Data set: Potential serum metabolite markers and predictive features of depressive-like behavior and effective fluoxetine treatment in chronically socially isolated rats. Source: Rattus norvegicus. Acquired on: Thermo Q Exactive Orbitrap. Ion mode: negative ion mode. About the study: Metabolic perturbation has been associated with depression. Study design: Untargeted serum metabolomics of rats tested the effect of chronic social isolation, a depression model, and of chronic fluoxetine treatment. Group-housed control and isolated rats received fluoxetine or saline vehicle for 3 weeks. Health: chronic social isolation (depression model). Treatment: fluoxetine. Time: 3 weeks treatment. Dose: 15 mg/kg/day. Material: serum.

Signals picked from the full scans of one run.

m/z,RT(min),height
171.987,3.96,1.2e4
92.975,3.96,1.1e4
158.047,3.96,8.2e3
233.084,4.01,1.4e5
245.047,4.01,7.7e4
157.015,4.01,7.0e4
137.037,4.01,5.2e4
295.082,4.01,4.9e4
286.140,4.01,4.2e4
261.078,4.01,4.1e4
124.985,4.01,2.8e4
160.041,4.01,2.6e4
180.013,4.01,1.8e4
302.014,4.01,1.7e4
306.088,4.01,1.4e4
260.082,4.01,9.4e3
259.063,4.01,7.8e3
86.000,4.07,2.5e5
239.997,4.07,1.3e5
62.985,4.07,1.2e5
358.078,4.07,4.1e4
277.056,4.07,3.9e4
372.177,4.07,3.7e4
103.921,4.07,2.7e4
333.063,4.07,2.6e4
61.991,4.07,2.4e4
303.053,4.07,2.4e4
186.907,4.07,2.1e4
231.944,4.07,2.0e4
291.089,4.07,1.8e4
241.899,4.12,2.3e5
243.899,4.12,9.0e4
260.002,4.12,8.6e4
161.915,4.12,7.0e4
242.034,4.12,6.9e4
225.044,4.12,4.4e4
250.076,4.12,4.4e4
181.996,4.12,3.5e4
195.907,4.12,2.8e4
245.895,4.12,2.4e4
